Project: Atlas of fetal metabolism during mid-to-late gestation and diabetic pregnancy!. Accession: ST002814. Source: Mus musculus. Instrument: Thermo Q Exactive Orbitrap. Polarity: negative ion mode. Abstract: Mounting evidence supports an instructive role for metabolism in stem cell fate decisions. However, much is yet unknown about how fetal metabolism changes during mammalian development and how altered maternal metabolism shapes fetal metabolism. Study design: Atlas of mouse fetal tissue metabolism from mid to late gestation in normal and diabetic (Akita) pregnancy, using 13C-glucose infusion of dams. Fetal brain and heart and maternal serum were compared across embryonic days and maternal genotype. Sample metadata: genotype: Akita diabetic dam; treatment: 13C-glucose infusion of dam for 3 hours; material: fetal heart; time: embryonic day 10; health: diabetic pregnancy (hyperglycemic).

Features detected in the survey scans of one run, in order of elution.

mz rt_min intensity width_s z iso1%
270.9758 4.38 1.1e5 29 - -
154.0248 4.38 9.2e4 32 - -
137.0235 4.38 8.5e4 32 - -
178.0251 4.38 7.5e4 35 - -
223.0392 4.38 6.9e4 26 - -
126.0299 4.38 5.4e4 32 - -
159.0291 4.38 5.3e4 35 - -
571.1594 4.38 3.7e4 38 - -
366.9635 4.38 3.5e4 22 - -
534.0366 4.38 3.3e4 26 - -
152.0346 4.38 3.0e4 115 - -
133.0304 4.38 2.8e4 32 - -
259.1553 4.38 2.8e4 74 - -
177.0219 4.38 2.5e4 22 - -
120.0445 4.38 2.4e4 22 - -
288.0581 4.38 2.4e4 19 - -
168.0296 4.38 2.1e4 22 - -
201.0516 4.38 2.1e4 29 - -
160.0244 4.38 1.9e4 57 - -
135.0303 4.44 2.9e5 29 1 9
288.9863 4.44 2.0e5 29 - -
189.0548 4.44 1.6e5 29 - -
92.0567 4.44 1.3e5 16 - -
171.0040 4.44 1.0e5 48 - -
226.0832 4.44 1.0e5 32 - -
90.0357 4.44 8.1e4 19 - -
213.1129 4.44 5.6e4 47 - -
287.9900 4.44 5.5e4 26 - -
291.9964 4.44 5.0e4 26 - -
182.9299 4.44 4.9e4 57 - -
210.0439 4.44 4.0e4 19 - -
115.0196 4.44 3.9e4 29 - -
273.9858 4.44 3.1e4 22 - -
310.1300 4.44 2.6e4 124 - -
125.0458 4.44 2.4e4 22 - -
123.9011 4.44 1.8e4 54 - -
130.0660 4.44 1.7e4 32 - -
147.0483 4.44 1.6e4 16 - -
186.0449 4.49 3.5e5 29 1 23
221.0120 4.49 2.7e5 19 1 22
92.0426 4.49 2.0e5 22 - -
89.0002 4.49 1.9e5 19 - -
193.0712 4.49 1.8e5 29 - -
204.0874 4.49 1.6e5 38 - -
89.0357 4.49 1.6e5 32 - -
193.0615 4.49 1.0e5 29 - -
224.0221 4.49 1.0e5 25 - -
238.1277 4.49 7.5e4 105 - -
363.0816 4.49 5.2e4 35 - -
130.1021 4.49 5.1e4 32 - -
381.2033 4.49 4.0e4 227 - -
166.0250 4.49 3.5e4 13 - -
142.9952 4.49 3.3e4 25 - -
157.0125 4.49 3.1e4 29 - -
130.0905 4.49 2.7e4 31 - -
175.0241 4.49 2.7e4 25 - -
249.1497 4.49 2.5e4 211 - -
166.0761 4.49 2.3e4 28 - -
248.0562 4.49 2.3e4 22 - -
287.1039 4.49 1.8e4 28 - -
172.9573 4.54 2.5e5 99 - -
207.0771 4.54 1.5e5 22 - -
268.9463 4.54 1.1e5 16 - -
270.1021 4.54 1.0e5 28 - -
243.1237 4.54 7.2e4 38 - -
339.0504 4.54 5.6e4 13 - -
174.0766 4.54 5.4e4 38 - -
154.9465 4.54 4.9e4 47 - -
166.0610 4.54 4.5e4 35 - -
219.0772 4.54 4.3e4 22 - -
304.0527 4.54 4.3e4 16 - -
343.0635 4.54 3.7e4 38 - -
78.9943 4.54 3.4e4 22 - -
231.1236 4.54 3.4e4 51 - -
220.1189 4.54 3.4e4 38 - -
563.1869 4.54 3.0e4 16 - -
122.0714 4.54 2.5e4 22 - -
160.9486 4.54 2.1e4 131 - -
286.0911 4.54 2.1e4 25 - -
161.0447 4.60 3.3e5 35 1 6
116.0342 4.60 2.6e5 28 - -
103.0138 4.60 1.9e5 28 - -
92.0233 4.60 1.4e5 22 - -
182.9361 4.60 1.2e5 35 - -
197.0214 4.60 8.2e4 38 - -
348.0914 4.60 7.7e4 28 - -
172.0608 4.60 7.4e4 44 - -
325.9676 4.60 5.6e4 9 - -
302.0006 4.60 5.4e4 13 - -
130.0696 4.60 5.3e4 19 - -
257.0893 4.60 4.4e4 28 - -
170.1009 4.60 3.9e4 67 - -
94.9694 4.60 2.8e4 86 - -
267.0513 4.60 2.6e4 22 - -
142.0864 4.60 2.4e4 54 - -
181.0171 4.60 2.4e4 19 - -
168.0577 4.60 2.1e4 158 - -
160.0971 4.65 2.1e5 35 - -
158.1178 4.65 1.8e5 38 1 13
264.1092 4.65 1.6e5 35 1 16
89.0464 4.65 1.3e5 22 - -
144.9746 4.65 7.1e4 60 - -
90.0037 4.65 3.4e4 35 - -
94.9916 4.65 2.7e4 35 - -
166.0304 4.65 2.5e4 92 - -
308.0735 4.65 2.3e4 25 - -
138.9867 4.65 2.2e4 32 - -
247.0030 4.65 2.2e4 22 - -
173.9835 4.65 2.1e4 19 - -
306.0583 4.70 1.0e5 19 - -
182.9385 4.70 9.3e4 25 - -
156.9882 4.70 5.9e4 22 - -
302.0358 4.70 4.4e4 16 - -
184.0974 4.70 4.0e4 31 - -
237.9504 4.70 2.6e4 35 - -
322.1147 4.70 1.5e4 16 - -
119.0340 4.75 2.6e5 54 1 5
280.0789 4.75 1.3e5 22 1 16
220.0927 4.75 8.5e4 31 - -
281.0628 4.75 5.4e4 22 - -
183.0269 4.75 4.7e4 47 - -
236.9800 4.75 4.6e4 25 - -
320.0849 4.75 4.0e4 22 - -
444.1990 4.75 3.4e4 35 - -
283.0891 4.75 3.1e4 16 - -
202.1081 4.80 3.1e5 48 1 9
328.0999 4.80 1.1e5 16 - -
182.9559 4.80 1.0e5 127 - -
136.0065 4.80 9.7e4 28 - -
176.0559 4.80 7.8e4 35 - -
123.9878 4.80 4.8e4 22 - -
281.0990 4.80 4.6e4 19 - -
209.9488 4.80 4.0e4 12 - -
357.9383 4.80 3.6e4 29 - -
184.9518 4.80 3.2e4 31 - -
265.1043 4.80 2.9e4 16 - -
205.0825 4.80 2.6e4 16 - -
294.0943 4.80 2.5e4 22 - -
179.9580 4.80 2.3e4 16 - -
134.0813 4.80 2.3e4 28 - -
266.0899 4.80 2.2e4 38 - -
163.0143 4.80 2.0e4 47 - -
358.0540 4.80 2.0e4 12 - -
343.8989 4.80 2.0e4 22 - -
145.9699 4.80 1.9e4 22 - -
180.0296 4.80 1.8e4 28 - -
186.9579 4.80 1.7e4 12 - -
159.0768 4.80 1.6e4 13 - -
226.9538 4.80 1.3e4 38 - -
273.0766 4.86 3.6e5 29 1 9
152.0093 4.86 3.5e5 25 1 5
179.0667 4.86 1.1e5 19 - -
339.9274 4.86 7.6e4 29 - -
151.0252 4.86 6.6e4 25 - -
101.9798 4.86 6.2e4 32 - -
300.1203 4.86 5.9e4 25 - -
231.0986 4.86 5.8e4 35 - -
162.9392 4.86 3.4e4 16 - -
196.0725 4.86 2.4e4 28 - -
341.1203 4.86 2.3e4 22 - -
148.9694 4.86 2.2e4 16 - -
224.0926 4.86 2.1e4 47 - -
372.1261 4.86 2.0e4 16 - -
211.1086 4.86 1.2e4 32 - -
251.0320 4.91 6.8e4 32 - -
239.9874 4.91 6.0e4 32 - -
296.0737 4.91 4.5e4 29 - -
278.1248 4.91 3.5e4 29 - -
245.1394 4.91 2.4e4 47 - -
210.0804 4.91 2.3e4 131 - -
187.0842 4.91 2.1e4 28 - -
290.1250 4.91 2.0e4 29 - -
330.0695 4.91 1.9e4 22 - -
329.0854 4.91 1.9e4 22 - -
112.0142 4.96 3.1e5 25 - -
201.1128 4.96 2.7e5 44 1 13
267.0738 4.96 1.9e5 35 1 20
131.0089 4.96 1.6e5 32 - -
187.0719 4.96 1.6e5 29 1 9
390.1345 4.96 6.2e4 41 - -
100.0519 4.96 4.9e4 38 - -
250.0680 4.96 4.0e4 25 - -
148.0503 4.96 2.1e4 16 - -
207.0255 4.96 1.9e4 16 - -
100.0393 4.96 1.8e4 54 - -
156.0295 4.96 1.7e4 38 - -
285.0321 4.96 1.5e4 22 - -
185.0925 4.96 1.5e4 19 - -
162.0765 4.96 1.4e4 16 - -
139.9981 4.96 1.2e4 16 - -
162.0414 4.96 1.2e4 19 - -
417.9050 4.96 1.1e4 16 - -
215.9871 5.01 3.8e4 22 - -
253.0502 5.01 3.4e4 32 - -
283.1335 5.01 3.0e4 35 - -
188.0359 5.01 2.1e4 16 - -
121.0396 5.01 1.7e4 25 - -
126.0187 5.07 2.0e5 26 - -
209.0411 5.07 8.1e4 22 - -
182.8992 5.07 7.7e4 26 - -
223.9923 5.07 3.9e4 22 - -
165.0296 5.07 3.4e4 32 - -
233.0212 5.07 3.2e4 19 - -
182.9768 5.07 2.7e4 35 - -
114.0187 5.07 2.7e4 118 - -
229.0076 5.07 2.6e4 16 - -
180.0020 5.07 2.3e4 16 - -
120.9934 5.07 2.0e4 19 - -
171.0406 5.07 1.8e4 32 - -
94.9551 5.07 1.7e4 19 - -
165.9974 5.07 1.5e4 19 - -
240.0878 5.07 1.5e4 25 - -
136.0143 5.07 1.4e4 16 - -
470.0091 5.07 1.3e4 16 - -
235.9535 5.12 3.6e5 41 - -
95.0240 5.12 2.3e5 26 - -
192.0330 5.12 1.0e5 26 - -
231.0234 5.12 8.2e4 16 - -
317.1008 5.12 7.8e4 35 - -
313.9313 5.12 5.7e4 32 - -
108.0114 5.12 5.6e4 29 - -
266.0633 5.12 5.4e4 19 - -
320.1617 5.12 4.1e4 16 - -
288.0601 5.12 4.1e4 16 - -
168.0271 5.12 3.9e4 19 - -
328.9753 5.12 3.8e4 25 - -
236.9532 5.12 3.8e4 35 - -
132.1020 5.12 3.6e4 26 - -
222.0268 5.12 2.5e4 22 - -
322.0090 5.12 1.9e4 13 - -
418.1833 5.12 1.8e4 47 - -
104.0343 5.12 1.8e4 16 - -
174.0401 5.12 1.8e4 29 - -
220.9361 5.12 1.4e4 19 - -
118.9032 5.12 1.3e4 32 - -
225.0643 5.17 8.6e4 19 - -
74.0236 5.17 5.3e4 35 - -
254.0155 5.17 4.9e4 13 - -
414.1707 5.17 4.5e4 16 - -
283.0784 5.17 4.3e4 16 - -
312.9805 5.17 4.1e4 16 - -
136.0395 5.17 3.8e4 35 - -
195.0440 5.17 3.5e4 19 - -
179.0207 5.17 3.4e4 13 - -
156.0041 5.17 3.0e4 16 - -
324.0685 5.17 2.8e4 13 - -
233.0666 5.17 2.4e4 22 - -
176.0017 5.17 2.4e4 25 - -
154.9465 5.17 1.9e4 19 - -
182.0205 5.17 1.8e4 26 - -
154.0501 5.17 1.4e4 25 - -
257.1396 5.17 1.1e4 16 - -
284.0155 5.23 1.5e5 13 - -
189.0399 5.23 1.3e5 16 - -
182.0122 5.23 2.9e4 22 - -
112.0394 5.23 2.2e4 41 - -
162.0189 5.23 2.1e4 38 - -
261.0730 5.23 1.9e4 22 - -
82.0287 5.23 1.9e4 35 - -
130.0136 5.23 1.8e4 41 - -
340.0544 5.23 1.6e4 19 - -
237.0551 5.23 1.6e4 19 - -
213.1856 5.23 1.4e4 29 - -
344.0754 5.28 2.3e5 16 - -
337.0446 5.28 2.0e5 32 1 24
403.1125 5.28 8.1e4 16 - -
374.0034 5.28 8.1e4 13 - -
388.1191 5.28 6.6e4 35 - -
102.0185 5.28 5.8e4 35 - -
199.0970 5.28 4.8e4 41 - -
155.0454 5.28 4.0e4 41 - -
185.0214 5.28 3.9e4 28 - -
425.1099 5.28 3.8e4 16 - -
461.1183 5.28 3.6e4 22 - -
155.0342 5.28 3.5e4 38 - -
437.1697 5.28 3.2e4 38 - -
368.0729 5.28 3.0e4 13 - -
392.0800 5.28 1.8e4 19 - -
80.9731 5.34 2.2e5 13 - -
130.0500 5.34 1.9e5 31 - -
346.0912 5.34 1.1e5 19 - -
265.0099 5.34 1.1e5 44 - -
355.0555 5.34 1.1e5 19 - -
112.9600 5.34 7.7e4 241 - -
429.0501 5.34 7.6e4 35 - -
339.0601 5.34 5.6e4 13 - -
389.0862 5.34 5.5e4 19 - -
633.1766 5.34 4.5e4 113 - -
182.9823 5.34 2.9e4 26 - -
224.0599 5.34 2.5e4 25 - -
377.0368 5.34 2.4e4 19 - -
94.9825 5.34 1.6e4 66 - -
242.0783 5.39 1.9e5 28 - -
325.0366 5.39 1.9e5 22 - -
199.0564 5.39 1.8e5 25 - -
163.0605 5.39 1.8e5 35 - -
199.0149 5.39 1.6e5 22 - -
537.0892 5.39 1.4e5 19 1 25
182.9720 5.39 1.3e5 776 - -
199.0604 5.39 7.8e4 31 - -
229.1078 5.39 6.6e4 38 - -
326.9504 5.39 5.3e4 13 - -
298.9633 5.39 5.0e4 31 - -
387.1068 5.39 3.7e4 25 - -
182.9804 5.39 3.7e4 189 - -
393.0809 5.39 3.4e4 25 - -
404.1677 5.39 3.1e4 47 - -
230.9862 5.39 2.5e4 122 - -
250.1450 5.39 2.4e4 72 - -
116.9061 5.39 1.8e4 37 - -
75.0076 5.44 2.7e5 38 - -
406.0723 5.44 2.6e5 28 - -
225.0339 5.44 1.8e5 35 - -
643.0927 5.44 1.4e5 28 1 15
629.0963 5.44 1.3e5 28 - -
443.0469 5.44 1.2e5 38 - -
182.9704 5.44 1.1e5 230 - -
259.1302 5.44 1.1e5 35 - -
502.0603 5.44 1.1e5 28 - -
459.0498 5.44 1.0e5 25 - -
78.9574 5.44 9.6e4 31 - -
425.0793 5.44 8.9e4 25 - -
437.0404 5.44 8.9e4 35 - -
637.0828 5.44 8.4e4 25 1 24
99.7712 5.44 7.1e4 25 - -
137.0266 5.44 6.9e4 159 - -
297.0150 5.44 6.1e4 31 - -
810.2164 5.44 5.0e4 19 - -
434.1600 5.44 4.7e4 32 - -
277.0152 5.44 4.6e4 38 - -
485.0463 5.44 3.7e4 25 - -
94.9918 5.44 3.2e4 35 - -
837.1242 5.44 3.1e4 16 - -
278.0706 5.44 3.0e4 25 - -
229.0480 5.44 2.6e4 31 - -
93.0166 5.44 2.2e4 134 - -
279.2525 5.44 2.1e4 60 - -
424.0831 5.44 1.9e4 19 - -
393.1173 5.44 1.7e4 22 - -
312.1725 5.44 1.7e4 53 - -
610.1708 5.49 2.4e5 28 1 21
187.0606 5.49 2.0e5 35 - -
607.1141 5.49 2.0e5 25 1 18
599.1283 5.49 1.4e5 22 1 18
115.0026 5.49 1.3e5 63 - -
182.9552 5.49 1.2e5 128 - -
632.1737 5.49 1.2e5 116 - -
821.1549 5.49 1.1e5 19 - -
199.0522 5.49 9.5e4 31 - -
632.1512 5.49 8.0e4 35 - -
199.0809 5.49 7.5e4 28 - -
832.1987 5.49 7.4e4 25 - -
843.1366 5.49 7.0e4 25 - -
293.1147 5.49 6.5e4 31 - -
146.0813 5.49 6.1e4 28 - -
606.1176 5.49 5.8e4 19 - -
829.1410 5.49 5.7e4 22 - -
398.9724 5.49 5.6e4 28 - -
182.9311 5.49 5.4e4 66 - -
224.0377 5.49 4.9e4 35 - -
399.3007 5.49 4.6e4 25 - -
510.0462 5.49 4.3e4 28 - -
659.0645 5.49 3.2e4 28 - -
166.0220 5.49 2.8e4 141 - -
200.0025 5.49 2.7e4 121 - -
170.0201 5.49 2.4e4 35 - -
428.0539 5.49 2.1e4 31 - -
580.0380 5.49 2.1e4 22 - -
615.0167 5.49 1.9e4 28 - -
172.9977 5.49 1.9e4 31 - -
699.0869 5.49 1.9e4 12 - -
113.0346 5.49 1.9e4 31 - -
236.1739 5.49 1.8e4 40 - -
865.1183 5.49 1.8e4 16 - -
399.0546 5.54 2.5e5 25 1 12
199.0748 5.54 1.8e5 34 - -
302.0154 5.54 1.3e5 38 - -
203.0303 5.54 9.7e4 25 - -
399.0609 5.54 9.7e4 25 - -
183.0293 5.54 9.0e4 32 - -
323.0209 5.54 8.0e4 28 - -
143.0705 5.54 6.3e4 44 - -
217.1080 5.54 5.6e4 38 - -
157.0246 5.54 5.6e4 40 - -
398.0548 5.54 4.0e4 19 - -
628.0988 5.54 3.6e4 25 - -
224.0827 5.54 2.7e4 225 - -
370.0657 5.54 2.5e4 22 - -
510.1511 5.54 2.5e4 22 - -
497.0599 5.54 2.5e4 19 - -
569.1646 5.54 1.9e4 44 - -
198.9622 5.59 3.2e5 15 - -
243.0624 5.59 2.5e5 34 - -
383.0472 5.59 2.5e5 15 1 17
199.1090 5.59 1.6e5 22 - -
398.8715 5.59 8.7e4 28 - -
236.9934 5.59 7.4e4 44 - -
511.0424 5.59 7.0e4 31 - -
254.9954 5.59 5.5e4 38 - -
581.0337 5.59 5.5e4 31 - -
